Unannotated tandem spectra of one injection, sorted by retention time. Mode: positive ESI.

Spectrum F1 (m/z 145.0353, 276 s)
peak_list = {
    60.9871: 6,
    78.9975: 7,
    97.0079: 10,
    104.0088: 3,
    121.9661: 3,
    122.0193: 100,
    145.0351: 11
}

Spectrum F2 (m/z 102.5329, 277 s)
peak_list = {
    56.9655: 100,
    70.0131: 12,
    79.0183: 49,
    88.0235: 20
}

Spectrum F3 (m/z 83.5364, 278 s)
peak_list = {
    56.0503: 100,
    63.2575: 12,
    66.5368: 14,
    68.0540: 14,
    73.6106: 13
}

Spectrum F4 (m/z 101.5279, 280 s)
peak_list = {
    56.9655: 100,
    70.0131: 16,
    79.0183: 52,
    88.0235: 17
}

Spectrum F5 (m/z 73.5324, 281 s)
peak_list = {
    50.2368: 10,
    56.0503: 100,
    56.6810: 9,
    57.0342: 18,
    61.7747: 9,
    70.2360: 43,
    70.9862: 10
}

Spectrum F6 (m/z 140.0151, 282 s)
peak_list = {
    56.9655: 29,
    74.0970: 100,
    114.0889: 11,
    116.9654: 4,
    116.9724: 7
}

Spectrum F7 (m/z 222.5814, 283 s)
peak_list = {
    54.0345: 6,
    56.9655: 17,
    103.0070: 10,
    121.0172: 4,
    158.9697: 6,
    170.0123: 4,
    174.9848: 4,
    176.9804: 100,
    181.9858: 8,
    184.0279: 6,
    188.0229: 11,
    194.9911: 13,
    199.9964: 75,
    202.0385: 12
}

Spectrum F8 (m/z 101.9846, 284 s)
peak_list = {
    56.9655: 100,
    70.0131: 15,
    79.0184: 48,
    88.0235: 22
}

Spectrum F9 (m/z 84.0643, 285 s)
peak_list = {
    55.0549: 4,
    56.0503: 100
}

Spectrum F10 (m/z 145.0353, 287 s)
peak_list = {
    60.9872: 5,
    62.9298: 2,
    78.9975: 7,
    97.0079: 11,
    104.0089: 4,
    121.9664: 5,
    122.0193: 100,
    145.0352: 11
}

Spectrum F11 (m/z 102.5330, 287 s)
peak_list = {
    56.9655: 100,
    70.0131: 9,
    79.0184: 45,
    88.0235: 17
}

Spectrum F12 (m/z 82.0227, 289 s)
peak_list = {
    56.9655: 100,
    57.0625: 3,
    79.0185: 4
}

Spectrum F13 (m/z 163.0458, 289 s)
peak_list = {
    80.9454: 8,
    84.9601: 4,
    105.0339: 5,
    116.9663: 13,
    122.0191: 8,
    138.0341: 8,
    139.9822: 26,
    140.0297: 100,
    163.0457: 58
}

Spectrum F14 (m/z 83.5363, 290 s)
peak_list = {
    54.8387: 35,
    56.0502: 100,
    75.3711: 35
}

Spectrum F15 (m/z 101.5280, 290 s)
peak_list = {
    56.9655: 100,
    70.0131: 17,
    79.0184: 50,
    88.0236: 16
}

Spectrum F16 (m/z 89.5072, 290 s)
peak_list = {
    61.0292: 34,
    70.0655: 5,
    72.0449: 10,
    72.0814: 100
}

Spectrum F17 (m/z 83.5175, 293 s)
peak_list = {
    50.2698: 23,
    56.0502: 100,
    61.2424: 23,
    71.3172: 32,
    71.3205: 34,
    74.2279: 22,
    79.1612: 23
}

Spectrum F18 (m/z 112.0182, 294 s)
peak_list = {
    56.9654: 48,
    61.0404: 12,
    68.0080: 28,
    73.0306: 7,
    73.0567: 5,
    77.0132: 100,
    86.0186: 37,
    89.0025: 62,
    98.0078: 27,
    108.1407: 6
}

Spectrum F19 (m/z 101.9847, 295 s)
peak_list = {
    56.9655: 100,
    70.0131: 14,
    79.0184: 51,
    88.0236: 23
}

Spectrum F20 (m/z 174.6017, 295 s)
peak_list = {
    56.9655: 12,
    58.9611: 24,
    84.9601: 100,
    92.9500: 39,
    99.9874: 18,
    102.9708: 16,
    113.9640: 22,
    117.9977: 11,
    122.0191: 19,
    141.9585: 15,
    148.0881: 11,
    150.0140: 10,
    151.0172: 12,
    159.9688: 12
}

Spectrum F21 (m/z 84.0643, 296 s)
peak_list = {
    56.0502: 100
}

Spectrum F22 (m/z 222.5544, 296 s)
peak_list = {
    56.9655: 13,
    82.9955: 3,
    97.9916: 5,
    122.0092: 2,
    158.9697: 7,
    171.9912: 2,
    174.9848: 5,
    176.9805: 100,
    181.9857: 7,
    194.9911: 15,
    199.9965: 73
}

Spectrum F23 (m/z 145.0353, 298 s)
peak_list = {
    60.9871: 5,
    62.9297: 2,
    78.9976: 6,
    97.0079: 11,
    104.0087: 4,
    121.9662: 4,
    122.0193: 100,
    145.0351: 13
}

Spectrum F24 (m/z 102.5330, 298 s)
peak_list = {
    56.9655: 100,
    70.0132: 12,
    79.0184: 43,
    88.0235: 20
}

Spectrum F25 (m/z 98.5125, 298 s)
peak_list = {
    56.9655: 100
}

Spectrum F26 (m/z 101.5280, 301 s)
peak_list = {
    56.9655: 100,
    59.0610: 2,
    70.0131: 18,
    79.0184: 53,
    88.0235: 17
}

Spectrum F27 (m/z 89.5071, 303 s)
peak_list = {
    61.0290: 21,
    72.0449: 4,
    72.0813: 100
}

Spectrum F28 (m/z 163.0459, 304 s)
peak_list = {
    56.9654: 3,
    70.9545: 2,
    80.9456: 6,
    84.9602: 3,
    105.0337: 6,
    116.9663: 9,
    122.0190: 5,
    138.0342: 7,
    139.9821: 19,
    140.0297: 100,
    163.0457: 58
}

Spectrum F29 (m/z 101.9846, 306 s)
peak_list = {
    56.9655: 100,
    70.0131: 15,
    79.0184: 51,
    88.0236: 23
}

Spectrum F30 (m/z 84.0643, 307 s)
peak_list = {
    56.0502: 100,
    67.0546: 4
}

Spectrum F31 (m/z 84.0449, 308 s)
peak_list = {
    56.0502: 22,
    84.0449: 100
}

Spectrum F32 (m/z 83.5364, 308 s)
peak_list = {
    56.0502: 100,
    56.9853: 18,
    60.0768: 17
}

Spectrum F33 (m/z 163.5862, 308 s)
peak_list = {
    56.9656: 35,
    57.0706: 40,
    82.0142: 20,
    100.0247: 100,
    105.0338: 26,
    114.0389: 16,
    118.0350: 25,
    120.0572: 29,
    123.0404: 21,
    129.0623: 54,
    138.0226: 13,
    140.0299: 79,
    141.0246: 19,
    156.0330: 47
}

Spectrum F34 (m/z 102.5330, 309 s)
peak_list = {
    56.9655: 100,
    70.0132: 10,
    79.0185: 37,
    88.0236: 18
}

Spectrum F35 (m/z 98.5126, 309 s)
peak_list = {
    56.9655: 100,
    70.0658: 2
}

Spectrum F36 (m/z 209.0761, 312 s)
peak_list = {
    56.9654: 16,
    57.0707: 5,
    59.0498: 8,
    84.9602: 100,
    85.9634: 16,
    102.9705: 15,
    103.0069: 9,
    125.9865: 13,
    126.9900: 6,
    143.9968: 17,
    145.0006: 9,
    185.9691: 6,
    188.0227: 11,
    202.0390: 10
}

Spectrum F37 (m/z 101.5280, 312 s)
peak_list = {
    56.9655: 100,
    59.0610: 2,
    70.0131: 17,
    79.0184: 48,
    88.0236: 16
}

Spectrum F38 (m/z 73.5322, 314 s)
peak_list = {
    56.0502: 100,
    57.0342: 58,
    66.3400: 11,
    71.6241: 16
}

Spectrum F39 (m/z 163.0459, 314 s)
peak_list = {
    80.9456: 7,
    84.9601: 5,
    105.0337: 7,
    116.9663: 12,
    122.0190: 4,
    138.0342: 7,
    139.9822: 20,
    140.0298: 100,
    163.0458: 55
}

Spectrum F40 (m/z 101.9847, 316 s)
peak_list = {
    56.9655: 100,
    61.0079: 2,
    70.0131: 14,
    79.0184: 43,
    88.0236: 20
}

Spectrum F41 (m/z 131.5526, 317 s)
peak_list = {
    60.9872: 3,
    69.0704: 3,
    78.9976: 5,
    80.9931: 5,
    86.0969: 38,
    97.0079: 11,
    99.0036: 49,
    104.0088: 4,
    122.0193: 100
}

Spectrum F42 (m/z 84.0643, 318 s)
peak_list = {
    56.0502: 100
}

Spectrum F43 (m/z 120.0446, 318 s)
peak_list = {
    102.0916: 100,
    120.0448: 7
}

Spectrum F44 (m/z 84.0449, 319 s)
peak_list = {
    56.0502: 22,
    84.0448: 100
}

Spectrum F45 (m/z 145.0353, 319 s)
peak_list = {
    60.9871: 5,
    62.9297: 2,
    78.9976: 7,
    97.0079: 10,
    104.0088: 4,
    121.9663: 5,
    122.0193: 100,
    140.0297: 2,
    145.0351: 15
}

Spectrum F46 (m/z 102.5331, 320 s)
peak_list = {
    56.9655: 100,
    70.0131: 11,
    79.0184: 43,
    88.0235: 16
}

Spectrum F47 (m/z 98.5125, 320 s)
peak_list = {
    56.9655: 100
}

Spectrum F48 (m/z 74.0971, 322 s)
peak_list = {
    56.0502: 19,
    56.8909: 1,
    57.0342: 9,
    57.0705: 2,
    74.0970: 100
}

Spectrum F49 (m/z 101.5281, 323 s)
peak_list = {
    56.9655: 100,
    59.0610: 2,
    70.0131: 17,
    79.0183: 52,
    88.0235: 16
}

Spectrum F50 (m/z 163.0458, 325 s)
peak_list = {
    80.9455: 6,
    105.0340: 6,
    116.9663: 10,
    122.0194: 6,
    138.0339: 4,
    139.9820: 17,
    140.0297: 100,
    163.0456: 59
}

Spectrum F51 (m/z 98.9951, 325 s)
peak_list = {
    56.9655: 100
}

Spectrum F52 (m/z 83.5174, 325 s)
peak_list = {
    54.1886: 48,
    56.0502: 100,
    60.4816: 54,
    62.1936: 50,
    68.4416: 56,
    69.2479: 51,
    72.2578: 55
}

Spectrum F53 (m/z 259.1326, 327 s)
peak_list = {
    56.9655: 9,
    57.0706: 30,
    124.9910: 10,
    127.0065: 11,
    143.0016: 12,
    145.0172: 45,
    163.0274: 13,
    193.0385: 29,
    203.1430: 10,
    218.1057: 32,
    219.1742: 61,
    227.1115: 100,
    236.1166: 57,
    259.1324: 8
}

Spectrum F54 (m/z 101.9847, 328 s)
peak_list = {
    56.9655: 100,
    70.0131: 15,
    79.0184: 51,
    88.0235: 21
}

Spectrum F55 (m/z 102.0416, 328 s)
peak_list = {
    56.9655: 100,
    70.0131: 16,
    79.0184: 50,
    88.0235: 18
}

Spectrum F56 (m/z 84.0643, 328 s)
peak_list = {
    56.0502: 100,
    64.0596: 4,
    71.0659: 4
}

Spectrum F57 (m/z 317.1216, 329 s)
peak_list = {
    84.9600: 2,
    214.0584: 3,
    220.0551: 5,
    228.0741: 4,
    229.0817: 18,
    237.0577: 28,
    239.0543: 2,
    240.0618: 7,
    242.0900: 3,
    244.0689: 4,
    255.0688: 2,
    258.0716: 4,
    275.0745: 63,
    317.1212: 100
}

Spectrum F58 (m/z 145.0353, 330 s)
peak_list = {
    60.9872: 5,
    62.9297: 3,
    78.9975: 8,
    97.0079: 12,
    104.0089: 4,
    120.0237: 2,
    121.9663: 7,
    122.0193: 100,
    145.0351: 17
}

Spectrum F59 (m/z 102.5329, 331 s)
peak_list = {
    56.9655: 100,
    70.0131: 12,
    79.0184: 37,
    88.0235: 20
}

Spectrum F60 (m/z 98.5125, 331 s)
peak_list = {
    56.9655: 100,
    70.0656: 2
}

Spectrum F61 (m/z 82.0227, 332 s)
peak_list = {
    56.9655: 100,
    70.8802: 18,
    75.0231: 5,
    79.0184: 4
}

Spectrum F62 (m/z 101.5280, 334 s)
peak_list = {
    56.9655: 100,
    59.0610: 3,
    70.0131: 17,
    79.0183: 48,
    88.0235: 16
}

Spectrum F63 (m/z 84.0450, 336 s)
peak_list = {
    56.0502: 20,
    67.0551: 1,
    77.0363: 1,
    84.0449: 100
}

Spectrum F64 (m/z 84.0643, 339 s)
peak_list = {
    56.0502: 100,
    71.0679: 6,
    71.0712: 9
}

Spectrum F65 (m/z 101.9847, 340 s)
peak_list = {
    56.9655: 100,
    70.0131: 14,
    79.0184: 46,
    88.0236: 19
}

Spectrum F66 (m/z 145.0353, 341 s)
peak_list = {
    60.9872: 4,
    62.9297: 3,
    78.9976: 7,
    97.0080: 11,
    104.0089: 4,
    121.9662: 8,
    122.0193: 100,
    140.0295: 2,
    145.0351: 19
}

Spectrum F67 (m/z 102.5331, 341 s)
peak_list = {
    56.9655: 100,
    70.0132: 11,
    79.0184: 44,
    88.0236: 24
}

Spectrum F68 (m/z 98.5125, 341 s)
peak_list = {
    56.9655: 100,
    70.0657: 3
}

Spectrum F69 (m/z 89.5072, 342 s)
peak_list = {
    61.0292: 22,
    72.0448: 6,
    72.0813: 100
}

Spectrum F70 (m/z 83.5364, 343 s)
peak_list = {
    56.0503: 100,
    65.9660: 28,
    71.2695: 43,
    71.2729: 33,
    74.2442: 21,
    75.2921: 24
}

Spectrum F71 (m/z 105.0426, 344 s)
peak_list = {
    53.0394: 43,
    60.9584: 41,
    79.0548: 6,
    95.0496: 100,
    105.0451: 36
}

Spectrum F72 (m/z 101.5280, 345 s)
peak_list = {
    56.9655: 100,
    59.0610: 4,
    70.0131: 17,
    79.0183: 50,
    88.0235: 17
}

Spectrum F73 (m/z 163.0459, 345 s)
peak_list = {
    80.9454: 5,
    84.9601: 4,
    105.0340: 8,
    116.9662: 7,
    122.0190: 8,
    138.0341: 7,
    139.9821: 17,
    140.0298: 100,
    163.0457: 67
}

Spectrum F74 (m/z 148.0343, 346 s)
peak_list = {
    88.9528: 18,
    124.0151: 84,
    125.0185: 100
}

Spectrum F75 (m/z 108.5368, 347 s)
peak_list = {
    56.9654: 14,
    67.0548: 46,
    77.0019: 9,
    85.0073: 9,
    86.0067: 100
}

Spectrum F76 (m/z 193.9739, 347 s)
peak_list = {
    58.0658: 28,
    107.0493: 20,
    135.0440: 100,
    170.9576: 2,
    176.0705: 2
}

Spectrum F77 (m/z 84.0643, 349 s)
peak_list = {
    56.0502: 100
}

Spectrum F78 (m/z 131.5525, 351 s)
peak_list = {
    60.9872: 3,
    69.0705: 4,
    70.9689: 3,
    78.9974: 5,
    80.9931: 5,
    86.0968: 47,
    97.0079: 9,
    99.0036: 49,
    104.0091: 4,
    122.0193: 100
}

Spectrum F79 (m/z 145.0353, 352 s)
peak_list = {
    60.9871: 4,
    62.9297: 4,
    78.9975: 6,
    97.0079: 11,
    104.0088: 4,
    120.0237: 2,
    121.9662: 10,
    122.0193: 100,
    145.0351: 19
}

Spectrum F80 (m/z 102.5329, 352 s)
peak_list = {
    56.9655: 100,
    70.0131: 14,
    79.0184: 51,
    88.0235: 25
}

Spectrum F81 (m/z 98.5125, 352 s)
peak_list = {
    56.9655: 100
}

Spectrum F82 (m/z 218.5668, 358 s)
peak_list = {
    53.0394: 5,
    56.9655: 16,
    91.0579: 2,
    93.0370: 2,
    95.0495: 9,
    105.0337: 100,
    106.0371: 8,
    179.0014: 8,
    186.0289: 6,
    197.0121: 36,
    198.0155: 3,
    215.0225: 10
}

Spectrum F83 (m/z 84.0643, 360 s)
peak_list = {
    56.0502: 100,
    69.0582: 4
}

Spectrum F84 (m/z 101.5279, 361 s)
peak_list = {
    56.9655: 100,
    59.0611: 3,
    70.0131: 16,
    79.0184: 48,
    88.0236: 17
}

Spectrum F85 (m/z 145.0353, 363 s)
peak_list = {
    60.9871: 3,
    62.9297: 6,
    78.9975: 7,
    97.0079: 12,
    104.0087: 4,
    120.0238: 2,
    121.9662: 13,
    122.0193: 100,
    140.0297: 3,
    145.0351: 22
}

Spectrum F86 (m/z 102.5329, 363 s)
peak_list = {
    56.9655: 100,
    70.0131: 9,
    79.0184: 34,
    88.0235: 16
}

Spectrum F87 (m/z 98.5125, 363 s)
peak_list = {
    56.9655: 100
}

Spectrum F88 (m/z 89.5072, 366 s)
peak_list = {
    56.5777: 5,
    61.0291: 23,
    72.0450: 11,
    72.0813: 100,
    78.2619: 5
}

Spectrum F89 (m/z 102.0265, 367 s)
peak_list = {
    56.9655: 100,
    70.0131: 13,
    79.0184: 49,
    88.0236: 20
}

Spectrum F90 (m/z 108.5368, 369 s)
peak_list = {
    56.9656: 7,
    67.0547: 30,
    77.0014: 13,
    86.0067: 100,
    86.0259: 14
}

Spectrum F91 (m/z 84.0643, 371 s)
peak_list = {
    56.0502: 100,
    67.0548: 7,
    71.0416: 21
}

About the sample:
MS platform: Q Exactive Plus
State: OK
Setting: city: Norman
Method: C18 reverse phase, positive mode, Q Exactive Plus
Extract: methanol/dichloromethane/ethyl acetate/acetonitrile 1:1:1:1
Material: backyard soil
Data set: Universtiy of Oklahoma USA soils 2019
